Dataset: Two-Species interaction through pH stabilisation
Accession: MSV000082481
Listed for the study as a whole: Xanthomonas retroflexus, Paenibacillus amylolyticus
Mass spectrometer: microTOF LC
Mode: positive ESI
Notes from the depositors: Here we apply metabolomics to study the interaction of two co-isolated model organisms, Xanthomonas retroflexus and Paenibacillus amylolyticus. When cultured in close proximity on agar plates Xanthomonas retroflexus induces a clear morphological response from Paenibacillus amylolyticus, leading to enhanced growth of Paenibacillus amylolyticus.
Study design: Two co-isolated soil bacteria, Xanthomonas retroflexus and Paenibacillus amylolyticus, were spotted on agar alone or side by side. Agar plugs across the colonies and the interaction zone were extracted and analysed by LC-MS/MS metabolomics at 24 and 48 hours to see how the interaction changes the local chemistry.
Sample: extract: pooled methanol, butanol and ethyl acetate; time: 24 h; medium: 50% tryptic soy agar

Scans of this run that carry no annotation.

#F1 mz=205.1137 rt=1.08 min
188.0861 60
170.0757 175
159.1093 135
155.0769 49
147.0821 40
146.0786 432
144.0988 327
143.0911 639
142.0836 210
132.0998 197
130.0843 274
119.0893 62
118.0866 999
117.0797 296
116.0784 58
115.0761 390
91.0776 157

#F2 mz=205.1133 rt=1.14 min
188.0863 62
170.0759 151
159.1094 113
146.0783 409
144.0978 329
143.0906 601
142.0843 187
132.0993 193
131.0882 34
130.0845 252
119.0897 72
118.0862 999
117.0787 279
116.0780 71
115.0760 377
91.0764 92

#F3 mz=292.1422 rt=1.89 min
189.0893 131
188.0861 999
170.0775 85
159.1093 201
146.0780 439
145.1048 43
144.0990 163
143.0905 49
142.0821 67
136.0927 132
132.1000 80
130.0852 109
118.0854 208

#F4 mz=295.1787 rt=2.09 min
137.0958 112
136.0948 999
120.0814 39
119.0699 396
118.0859 45
109.0884 41
107.0714 31
91.0764 275

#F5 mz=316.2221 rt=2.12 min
184.1867 69
160.1301 40
159.1302 999
128.1269 153
123.1378 198
115.0611 161
114.1125 366
102.1126 589
95.1047 60

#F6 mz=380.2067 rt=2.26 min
376.1898 69
375.1866 280
358.1604 34
316.1891 73
315.1873 384
273.1478 157
272.1455 999
255.1216 153
227.1259 134
213.1006 141
200.1648 91
195.0913 36
183.1435 112
130.0695 89
112.1062 64

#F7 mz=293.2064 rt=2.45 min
284.1911 30
228.1310 77
203.1234 86
202.1229 999
193.1548 35
146.0691 37
145.0672 616
128.1281 43
123.1373 115
120.1047 40
115.1035 34
110.0959 31
102.1131 232
101.0448 49
99.0660 105

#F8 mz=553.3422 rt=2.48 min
310.2203 35
245.1436 140
244.1420 999
227.1151 58
211.1575 213
183.1643 98
147.0946 123

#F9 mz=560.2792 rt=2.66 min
392.1900 54
316.1732 45
298.1638 51
246.1279 100
245.1264 999
217.1455 66
171.0954 31
169.1136 151
141.1205 103
120.0997 59

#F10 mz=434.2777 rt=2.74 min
428.2893 145
412.2617 68
400.2952 64
369.2552 168
353.2273 164
341.2586 88
315.2112 232
313.2017 68
297.2020 186
270.1932 94
256.1781 128
254.1647 134
253.1665 111
245.1432 128
244.1419 999
238.1668 64
227.1195 156
217.1480 96
216.1477 357
211.1589 85
210.1736 81
202.1228 92
198.1395 71
183.1642 59
169.1445 123
147.0949 299
130.0698 132
129.1220 284

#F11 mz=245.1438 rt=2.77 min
217.1460 82
173.1281 52
172.1292 143
155.0937 74
154.0912 999
153.0838 161
137.0904 78
131.0672 48
121.1028 54
120.1016 407
103.0773 115
98.0778 58

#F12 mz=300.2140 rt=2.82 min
284.1932 30
242.1542 32
228.1367 87
217.1418 74
216.1382 467
203.1242 123
202.1219 999
193.1542 41
160.0898 38
159.0819 164
146.0713 46
145.0675 482
123.1384 145
115.0610 95
103.1152 75
102.1135 347
101.0456 32
99.0658 213
95.1056 50

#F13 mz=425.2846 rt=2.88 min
312.2053 112
310.2214 63
244.1780 84
216.1406 55
215.1524 254
212.1621 133
211.1573 999
198.1472 73
197.1423 448
184.1667 124
183.1660 527
170.1526 87
169.1491 565
136.0992 61
116.0924 94

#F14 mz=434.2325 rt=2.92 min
364.1862 99
355.1671 161
351.2562 113
337.1588 269
319.1469 111
302.1611 110
289.1682 174
264.1514 111
263.1490 999
251.1609 236
244.1384 154
235.1333 173
234.1397 90
233.1573 100
226.1327 388
223.1693 113
221.1526 110
217.1454 182
209.1026 97
207.1633 235
202.1220 160
181.0745 91
178.1461 86
176.1322 303
166.0793 141
129.1213 620
120.1019 210
110.0928 871

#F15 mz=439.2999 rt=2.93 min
327.2192 92
326.2151 518
230.1710 117
229.1674 999
211.1585 127
183.1649 190

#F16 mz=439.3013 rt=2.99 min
327.2195 124
326.2165 631
230.1705 102
229.1685 999
212.1607 35
211.1588 195
184.1681 35
183.1653 227
126.0753 33

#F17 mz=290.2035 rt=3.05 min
284.1989 52
228.1317 100
227.1480 48
203.1239 107
202.1225 999
145.0678 807
123.1381 123
110.0945 60
102.1139 314
101.0469 83
99.0664 70

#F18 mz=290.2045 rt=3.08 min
284.1949 36
245.1623 50
228.1374 77
203.1244 122
202.1223 999
145.0675 563
143.1118 37
128.1270 41
123.1370 132
102.1130 163
101.0456 61
99.0641 52

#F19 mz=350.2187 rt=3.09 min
324.2238 102
245.1617 76
228.1383 115
227.1537 50
217.1389 45
216.1376 325
203.1257 97
202.1216 999
159.0810 101
156.1214 39
146.0709 37
145.0687 366
143.1109 258
130.0843 129
120.1018 89
115.0624 72
102.1129 54
99.0659 79

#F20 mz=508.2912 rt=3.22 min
484.2926 44
365.2246 120
338.2319 58
337.2300 266
261.1320 55
252.1460 103
250.1726 40
249.1719 120
245.1495 72
244.1774 301
240.1807 61
233.1426 130
230.1700 164
229.1682 999
226.1655 46
217.1477 166
183.1657 180
155.0983 175
147.1291 38
137.0981 53
136.0946 353
120.1008 55

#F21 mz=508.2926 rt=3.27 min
484.2931 112
454.3056 65
399.2067 74
366.2271 102
365.2259 460
338.2339 195
337.2311 811
304.7015 132
261.1363 298
252.1465 324
245.1470 211
244.1771 999
240.1824 196
233.1411 297
229.1660 255
226.1663 177
218.1506 108
217.1459 596
183.1650 402
156.1013 85
155.0992 651
147.1297 155
143.1004 80
136.0949 569
130.1073 72
129.1219 68
127.1052 178
120.1010 190

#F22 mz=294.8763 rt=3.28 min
245.1625 148
227.1520 78
216.1389 441
203.1231 64
202.1219 999
184.1489 48
169.1126 102
159.0827 142
145.0679 454
143.1109 212
126.0750 64
123.1387 81
102.1100 54
99.0652 146

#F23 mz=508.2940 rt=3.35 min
484.2933 129
454.3048 53
399.2078 73
366.2285 114
365.2266 467
338.2326 214
337.2308 867
304.7029 135
302.1656 64
301.1997 51
261.1338 202
252.1460 354
246.1483 57
245.1487 192
244.1775 999
240.1828 217
233.1416 330
226.1681 169
218.1497 101
217.1471 605
183.1644 378
155.0997 528
147.1310 112
136.0942 343
130.1069 71
129.1221 53
127.1065 87
120.1013 134

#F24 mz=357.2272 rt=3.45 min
341.2546 30
324.2233 103
245.1661 53
242.1543 58
228.1346 72
227.1471 71
217.1395 186
216.1371 999
203.1246 94
202.1225 736
197.1426 35
176.1079 33
159.0836 338
156.1201 39
145.0679 310
143.1134 234
123.1389 124
115.0613 146
102.1134 91
101.0476 31
99.0661 176

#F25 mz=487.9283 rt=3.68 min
389.2029 321
376.1762 114
373.2267 127
371.2007 210
355.2055 129
326.1823 149
320.1696 145
274.1649 113
258.1566 256
247.1554 150
245.1405 422
241.1362 179
240.1459 361
228.1210 139
227.1167 508
226.1679 999
217.1466 521
215.1351 134
213.1370 142
209.1071 125
197.1424 144
195.1271 120
181.1412 139
169.1496 250
136.0956 298
129.1217 518
120.1015 209
116.0927 956

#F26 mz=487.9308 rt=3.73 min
389.2055 184
376.1768 159
372.1796 141
371.2002 144
361.2166 100
360.1978 85
355.2011 174
354.1594 83
326.1772 153
274.1619 123
258.1565 183
254.1602 179
245.1395 281
241.1337 98
240.1465 240
227.1171 531
226.1669 999
218.1480 79
217.1468 400
215.1364 118
213.1338 118
197.1414 108
195.1261 97
169.1492 209
136.0948 210
129.1217 417
120.1021 139
116.0924 524

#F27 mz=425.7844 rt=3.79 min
398.2527 99
397.2487 512
395.2639 98
384.7482 92
369.2560 215
367.2731 103
360.2003 88
324.2244 100
299.1875 120
298.1864 999
296.2067 358
285.1934 463
284.6940 607
284.1952 129
280.1750 199
263.1495 577
245.1606 119
236.1527 83
228.1376 103
202.1229 893
199.1240 435
197.1443 425
184.1497 307
171.1309 263
169.1497 289
145.0676 131
143.1113 114
123.1366 128

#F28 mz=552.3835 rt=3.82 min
342.2453 40
324.2363 74
306.2259 36
230.1694 108
229.1681 999
212.1619 61
211.1587 355
183.1651 233

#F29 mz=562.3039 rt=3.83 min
537.2900 64
536.2870 182
518.2751 60
489.2386 53
389.2251 100
374.2237 46
373.2299 170
355.2197 61
327.1790 45
326.1789 192
303.1817 76
292.1793 50
274.1658 62
264.1553 150
263.1512 999
261.1384 60
245.1399 86
233.1407 60
226.1674 355
217.1470 126
209.1071 88
197.1445 96
181.1154 87
169.1491 118
166.1047 71
136.0916 43
129.1230 90
120.1021 160

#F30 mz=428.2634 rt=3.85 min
398.2512 125
397.2492 588
395.2679 88
379.2395 90
369.2558 137
367.2659 64
360.1949 74
299.1859 178
298.1869 999
297.2095 69
296.2087 323
285.1939 299
284.6945 310
281.1797 63
280.1757 194
279.1770 81
264.1543 128
263.1493 550
245.1602 77
202.1225 617
199.1248 417
197.1446 435
184.1498 248
171.1330 303
169.1487 290
145.0694 111
143.1089 122
123.1377 79

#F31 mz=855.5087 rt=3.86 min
497.3155 80
496.3156 247
478.3042 58
468.3208 58
459.2607 44
398.2527 97
397.2494 391
395.2665 51
369.2552 69
361.2026 220
360.1986 999
341.1884 42
299.1868 34
298.1854 253
296.2079 90
264.1515 41
263.1506 262
226.1325 30
199.1247 49
197.1442 47

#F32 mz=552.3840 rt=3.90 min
342.2448 32
324.2354 68
306.2277 38
230.1704 117
229.1684 999
212.1606 37
211.1589 363
183.1653 190

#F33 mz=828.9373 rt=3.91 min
674.3435 41
673.3376 104
645.3427 55
644.3409 36
531.2552 63
526.2723 100
488.2541 44
436.2562 50
435.2097 58
434.2083 227
408.2666 36
406.2133 86
395.2339 103
367.2423 36
342.1936 171
341.1899 999
323.1776 102
306.1553 33
296.1701 52
278.1624 34
245.1428 55
244.1418 357
227.1308 45
226.1323 202
209.1063 73
181.1132 41
147.0945 37
115.1088 54

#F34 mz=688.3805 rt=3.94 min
683.3951 95
573.3185 141
523.3358 65
438.2102 134
437.2076 630
410.2414 194
409.2124 689
393.2242 82
391.1965 63
385.2281 85
367.2446 125
339.1452 185
338.1431 999
336.2138 91
310.1596 103
302.1605 118
282.2282 63
274.1614 67
255.1123 69
245.1414 79
241.0945 172
229.1646 87
217.1487 93
197.1418 307
170.1538 114
169.1491 930
155.0999 170
116.0915 115

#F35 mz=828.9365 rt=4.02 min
674.3466 37
673.3367 87
645.3452 58
644.3423 44
531.2545 64
526.2699 112
488.2542 38
436.2576 55
435.2110 45
434.2086 215
408.2610 40
406.2138 88
395.2354 81
367.2396 36
342.1930 205
341.1903 999
323.1822 84
296.1721 58
278.1594 39
263.1497 47
245.1422 65
244.1422 351
226.1330 230
209.1069 88
198.1378 55
181.1137 44
147.0945 46
115.1077 47

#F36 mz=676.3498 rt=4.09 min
588.3091 36
470.2780 35
417.2253 53
401.2440 35
389.2255 91
377.1831 47
376.1756 138
373.2314 55
371.2099 54
361.2296 39
326.1802 138
298.1850 34
264.1540 207
263.1505 999
261.1329 34
245.1396 89
229.1141 115
227.1645 44
226.1682 257
217.1492 121
209.1064 79
201.1211 50
197.1415 79
181.1162 51
169.1500 71
166.1026 48
129.1208 53
120.1000 73

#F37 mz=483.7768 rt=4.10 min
410.2175 61
409.2148 214
396.2728 57
395.2719 288
393.2548 134
382.2210 49
381.2192 239
367.2763 82
361.2017 99
360.1990 395
337.1944 48
310.1484 236
297.2098 106
296.2073 663
294.1916 111
292.1407 133
268.2162 64
266.1239 84
264.1520 159
263.1497 999
198.1478 72
197.1436 593
195.1176 49
185.1073 52
184.1535 78
170.1536 63
169.1499 516
140.0904 107

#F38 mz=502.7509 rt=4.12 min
502.7450 141
480.7317 169
474.2050 220
430.2087 170
429.7167 461
429.2148 985
420.7109 178
420.2007 303
407.7029 387
407.2002 999
398.1927 158
397.2089 145
396.7068 238
384.6988 157
384.1973 282
380.6913 293
371.6831 321
359.1771 143
358.6756 412
349.6719 250
335.6750 115
323.6767 228
323.1777 427
309.1635 158
300.1693 136
287.1499 339
251.1236 133
120.1013 353

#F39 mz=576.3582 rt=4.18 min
467.2720 112
447.2711 139
410.2578 218
405.7397 115
405.2367 310
404.7320 999
391.7354 164
391.2391 369
390.7338 822
356.7115 76
356.2070 200
342.7137 191
342.2108 416
331.2037 200
327.7022 106
317.2041 114
314.1985 88
313.7021 162
283.1814 109
254.1664 225
240.1695 120
231.1833 295
229.1523 89
217.1463 85
211.1577 186
183.1660 263
155.0992 254
127.1064 108

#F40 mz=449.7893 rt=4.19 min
447.2595 96
441.2292 129
432.2730 63
431.2608 338
430.2586 999
414.2305 115
413.2345 349
311.1918 201
294.1642 62
274.1672 62
231.1850 73
217.1474 90
214.1430 227
197.1196 164
186.1519 58
183.1644 149
169.1253 304
157.1279 84
156.1112 79
155.0991 107
142.1168 166
120.1024 57
112.1068 144

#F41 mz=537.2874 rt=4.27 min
502.2638 74
486.2501 72
389.2031 156
376.1763 117
371.1954 107
361.2179 70
355.2053 94
337.1907 71
326.1784 146
274.1673 69
264.1561 168
263.1490 999
261.1277 74
258.1536 104
245.1411 179
241.1372 82
240.1462 176
233.1314 74
226.1678 520
217.1462 259
215.1343 76
209.1062 80
197.1430 102
169.1494 200
136.0940 150
129.1216 297
120.1012 128
115.1083 70

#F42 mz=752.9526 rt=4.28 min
638.3474 41
409.2449 46
361.2013 201
360.1977 999
308.2072 47
264.1514 93
263.1496 599
211.1579 49
183.1639 36

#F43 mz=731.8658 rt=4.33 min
714.3806 69
607.3146 52
509.2912 70
508.2794 82
487.2082 45
410.2187 46
409.2166 282
389.2281 46
381.2183 188
360.2000 53
340.1406 129
326.1779 53
310.1563 88
296.2074 72
292.1450 77
264.1566 155
263.1513 999
245.1310 200
226.1674 355
217.1459 146
209.1058 60
197.1446 71
169.1514 149
166.1006 56
129.1217 65

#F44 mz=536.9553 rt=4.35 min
486.2483 65
390.2090 62
389.1996 230
376.1772 92
372.1799 85
371.1918 99
361.2172 61
360.1984 78
355.2044 79
326.1806 135
320.1674 62
313.1989 68
264.1557 174
263.1509 999
258.1572 131
245.1401 226
241.1374 102
240.1471 186
226.1678 472
217.1462 326
215.1348 65
213.1375 86
197.1443 148
195.1284 88
169.1517 151
136.0940 133
129.1214 262
120.1012 146

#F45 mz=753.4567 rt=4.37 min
638.3513 40
537.3047 33
409.2487 45
361.2013 211
360.1987 999
308.2084 42
264.1530 95
263.1503 619
211.1577 49

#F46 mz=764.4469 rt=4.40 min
708.4001 50
707.8975 124
707.3971 184
527.7977 45
382.1817 56
362.2119 38
361.2023 220
360.1982 999
308.2066 60
264.1532 98
263.1499 562
212.1626 30
211.1584 195
195.1261 43
183.1656 164
126.0742 51

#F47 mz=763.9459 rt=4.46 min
708.3995 52
707.8929 68
707.3920 101
479.2693 31
459.2660 43
382.1815 67
361.2034 220
360.1977 999
308.2077 61
264.1523 69
263.1486 354
229.1632 31
211.1581 131
195.1270 61
183.1642 114

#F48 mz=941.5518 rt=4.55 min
730.9538 97
730.3767 90
617.2932 74
615.8709 117
518.2349 58
442.3098 89
441.3091 311
422.1738 142
421.1760 588
404.1540 98
367.2422 69
326.1829 62
324.2351 129
310.2233 78
293.1396 204
292.1389 999
280.1710 58
275.1146 151
258.1150 169
231.1839 230
227.1138 62
211.1582 227
197.1431 139
183.1647 105
181.1129 206
170.1494 70
169.1493 120
136.0949 456

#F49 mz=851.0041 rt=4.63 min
711.3931 101
683.3998 70
630.8445 55
616.8515 63
607.3084 83
551.2901 61
550.2889 222
510.8091 68
496.8102 59
461.2731 91
442.3125 63
441.3110 299
438.2090 214
437.2070 999
410.2199 146
409.2127 610
367.2409 57
339.1455 123
338.1429 581
324.2372 168
310.2201 104
232.1857 63
231.1832 470
211.1584 322
197.1425 179
183.1644 326
170.1535 71
169.1498 822

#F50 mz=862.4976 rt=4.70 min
862.4882 999
812.9507 62
812.4551 69
755.8913 61
755.3885 123
754.8861 106
742.4445 62
741.9371 60
741.3959 57
740.8885 91
650.8167 61
650.3171 100
649.8170 113
550.2868 68
500.2892 129
441.3103 129
438.2072 86
437.2067 349
410.2188 60
409.2132 205
339.1433 58
338.1429 225
324.2349 62
231.1826 174
211.1577 140
197.1419 74
183.1645 112
169.1497 258

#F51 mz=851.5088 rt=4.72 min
711.3936 65
616.3702 65
615.8670 105
607.3082 116
550.2860 289
522.2882 72
517.8084 97
510.8029 83
503.8145 81
496.8051 76
461.2725 96
442.3134 83
441.3088 296
438.2070 304
437.2041 999
410.2157 173
409.2107 669
367.2408 80
339.1486 111
338.1403 610
324.2344 157
310.2179 113
232.1860 74
231.1818 577
211.1570 371
197.1416 115
183.1643 271
169.1485 578
